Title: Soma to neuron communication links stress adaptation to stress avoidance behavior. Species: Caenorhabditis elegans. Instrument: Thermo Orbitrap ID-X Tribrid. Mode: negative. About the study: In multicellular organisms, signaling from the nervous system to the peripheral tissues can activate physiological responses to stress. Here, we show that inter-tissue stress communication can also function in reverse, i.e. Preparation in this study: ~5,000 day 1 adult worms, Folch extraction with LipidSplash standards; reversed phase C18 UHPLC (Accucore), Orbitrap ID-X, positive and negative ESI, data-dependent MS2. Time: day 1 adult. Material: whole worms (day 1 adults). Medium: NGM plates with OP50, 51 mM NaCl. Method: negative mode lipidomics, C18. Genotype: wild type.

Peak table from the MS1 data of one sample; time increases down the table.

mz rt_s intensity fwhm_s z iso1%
776.5800 820 3.1e5 9 - -
952.6242 820 9.6e4 12 1 48
626.5361 822 4.9e5 9 1 42
566.5149 822 2.6e5 8 1 38
453.4310 822 8.3e4 9 - -
688.4786 822 5.9e4 11 - -
762.5433 824 4.1e5 8 1 47
964.6243 825 1.4e5 8 1 79
295.1186 825 6.0e4 160 - -
774.5435 827 3.5e5 9 1 52
661.5045 827 3.0e5 11 1 54
711.5199 827 1.5e5 15 - -
519.3172 827 5.4e4 146 - -
782.5693 828 2.6e5 9 1 54
759.5169 828 1.1e5 8 - -
738.5440 828 1.1e5 8 - -
688.5289 828 8.4e4 12 - -
591.3019 828 7.2e4 64 - -
443.3010 828 5.9e4 38 - -
295.1550 828 5.1e4 43 - -
690.5073 830 5.4e5 9 1 43
1498.0635 830 3.1e5 6 1 92
830.5306 830 2.8e5 11 1 55
685.5615 830 6.6e4 6 - -
828.6120 830 6.0e4 8 - -
416.0216 830 5.9e4 93 - -
515.3222 830 5.6e4 113 - -
700.5241 831 3.7e5 23 - -
748.5639 831 1.5e5 9 - -
939.6636 831 9.6e4 8 1 58
561.2915 831 6.0e4 111 - -
557.2964 831 5.3e4 14 - -
573.3278 831 5.2e4 196 - -
1466.0586 833 2.2e5 8 1 88
387.2748 833 6.4e4 303 - -
358.1948 833 6.3e4 103 - -
476.2578 833 6.0e4 15 - -
359.2435 833 5.9e4 140 - -
543.2809 833 5.3e4 29 - -
300.1532 833 5.1e4 73 - -
629.4993 834 3.6e5 9 1 40
545.4572 834 1.9e5 11 1 53
477.2338 834 1.8e5 759 1 22
798.5259 834 1.5e5 17 - -
1492.0729 834 1.2e5 6 1 104
485.2752 834 5.8e4 298 - -
395.3163 834 5.4e4 146 - -
716.5644 836 9.1e4 9 - -
716.5570 836 8.4e4 9 - -
559.3485 836 5.1e4 27 - -
1486.0850 837 4.7e5 8 1 84
824.5412 837 2.4e5 14 1 57
623.4888 837 9.8e4 20 - -
1460.0694 839 4.3e5 9 1 93
774.5651 839 2.8e5 9 1 52
798.5638 839 2.4e5 14 1 56
1490.1172 839 1.7e5 11 1 91
713.5570 839 1.5e5 6 - -
1434.0542 839 1.2e5 9 1 93
573.2910 839 5.7e4 14 - -
529.3015 839 5.4e4 211 - -
772.5488 840 5.4e5 8 1 46
302.1652 840 4.5e5 14 1 21
727.4097 840 4.2e5 14 1 56
673.5041 840 2.5e5 9 1 55
803.6272 840 2.4e5 11 1 63
790.4046 840 1.0e5 12 1 64
852.6108 840 9.1e4 6 - -
828.5746 840 7.1e4 9 - -
432.2317 840 7.0e4 82 - -
353.3057 840 5.3e4 43 - -
781.5536 842 9.9e4 14 - -
914.6093 842 8.3e4 15 - -
301.1547 842 5.6e4 8 - -
598.5412 845 2.2e5 8 1 39
796.5854 845 1.7e5 9 1 55
812.5800 845 1.3e5 14 1 69
830.5912 845 1.2e5 9 1 40
844.5527 845 5.2e4 6 - -
787.5957 846 1.1e5 8 1 43
836.6571 846 7.9e4 8 - -
926.6093 848 1.9e5 11 1 62
615.5201 849 2.9e5 8 1 39
736.5280 851 3.4e5 12 1 44
808.5849 851 2.4e5 9 1 51
738.5445 851 2.0e5 15 1 49
764.5594 851 1.3e5 8 1 44
792.5539 851 8.5e4 9 - -
784.5852 851 7.9e4 11 - -
776.5588 851 7.1e4 6 - -
828.6121 851 5.5e4 9 - -
365.2672 851 5.3e4 29 - -
704.5230 852 2.8e5 8 1 45
683.5825 852 1.0e5 8 1 55
848.5410 854 9.8e4 6 - -
782.5571 855 3.8e5 17 1 49
832.5471 855 1.7e5 9 1 56
597.4918 855 1.3e5 8 - -
920.6371 855 5.9e4 6 - -
771.5732 857 1.6e5 11 - -
915.6403 857 1.6e5 12 1 61
621.4730 857 6.8e4 9 - -
786.5643 857 5.4e4 8 - -
816.6197 858 3.4e5 8 1 38
697.5618 858 1.9e5 8 1 54
806.5906 858 1.3e5 9 1 42
828.5749 858 1.1e5 15 1 56
441.2854 858 7.6e4 43 - -
819.6222 858 6.8e4 9 - -
688.5724 860 1.6e5 8 - -
798.5259 860 1.0e5 9 - -
311.1135 860 6.8e4 282 - -
425.2905 860 5.9e4 46 - -
485.2389 860 5.9e4 230 - -
591.3384 860 5.7e4 181 - -
289.9980 860 5.6e4 27 - -
301.0927 860 5.5e4 105 - -
800.5799 862 5.1e5 8 1 52
675.5330 862 3.3e5 8 1 54
1357.0864 862 1.3e5 6 1 62
1473.1705 862 1.0e5 6 - -
789.5642 862 9.4e4 6 1 67
829.6425 862 7.8e4 6 - -
403.1605 862 7.2e4 126 - -
314.0098 862 7.1e4 32 - -
671.5825 862 6.7e4 6 - -
836.6128 862 5.6e4 9 - -
505.2287 862 5.4e4 117 - -
685.5624 863 4.7e5 8 1 50
661.5045 863 4.5e5 15 1 55
761.5932 863 2.0e5 9 1 50
699.6291 863 1.6e5 6 - -
682.5621 863 1.5e5 8 1 44
443.1919 863 6.8e4 198 - -
850.5570 863 6.0e4 12 - -
289.9925 863 5.6e4 81 - -
914.6085 863 5.5e4 9 - -
774.5642 865 3.2e5 9 1 49
289.0928 865 7.5e4 198 - -
443.3010 865 6.7e4 116 - -
610.5408 865 5.5e4 8 - -
896.6368 866 3.9e5 9 1 52
764.5588 866 3.5e5 8 1 59
682.5042 866 1.4e5 9 1 62
675.4751 866 1.1e5 11 1 61
698.5926 866 9.6e4 6 - -
463.2545 866 7.8e4 202 - -
309.2798 866 5.4e4 30 - -
702.4949 868 3.2e5 9 1 33
642.5675 868 2.9e5 8 1 39
685.5044 868 2.8e5 11 - -
854.6271 868 1.6e5 8 1 53
313.0783 868 1.6e5 8 - -
761.5348 868 1.5e5 8 - -
699.5599 868 1.3e5 6 - -
493.4623 868 1.1e5 12 - -
940.6247 868 9.0e4 12 - -
701.5598 868 7.2e4 8 - -
861.6309 868 6.9e4 18 - -
923.7693 868 6.3e4 6 - -
297.0469 868 6.1e4 6 - -
770.5700 869 3.6e5 8 - -
686.5109 869 2.7e5 9 - -
806.5308 869 1.1e5 6 - -
738.5435 871 3.7e5 11 1 43
798.5647 871 1.7e5 9 - -
908.6374 871 1.1e5 9 - -
310.2022 871 9.7e4 70 - -
573.2913 871 6.3e4 20 - -
824.5412 872 3.7e5 9 1 44
754.5380 872 3.1e5 9 1 60
473.2835 872 1.5e5 172 - -
742.5822 872 1.1e5 6 - -
742.5736 872 1.1e5 6 - -
311.2954 872 8.0e4 68 - -
429.2854 872 6.3e4 251 - -
359.2435 872 5.9e4 43 - -
455.2283 872 5.9e4 70 - -
405.2489 872 5.3e4 17 - -
1486.0848 874 3.3e5 8 1 101
812.5795 874 1.6e5 8 1 37
1449.0723 874 1.4e5 6 - -
728.5506 874 1.3e5 8 - -
762.5431 875 3.8e5 8 1 46
1474.0852 875 3.2e5 8 1 91
461.2388 875 2.1e5 544 - -
649.5046 875 1.5e5 17 1 33
349.1500 875 7.8e4 93 - -
674.5122 877 2.4e5 9 - -
623.4889 877 2.2e5 8 1 34
842.6269 877 1.9e5 9 1 51
848.6455 877 1.7e5 9 1 49
477.2701 877 1.3e5 125 - -
499.2545 877 6.4e4 120 - -
397.2591 877 5.3e4 59 - -
1462.0850 878 3.8e5 6 1 109
812.5413 878 3.6e5 8 1 56
761.5698 878 1.9e5 8 - -
760.5499 878 9.1e4 8 - -
285.2709 878 8.7e4 111 - -
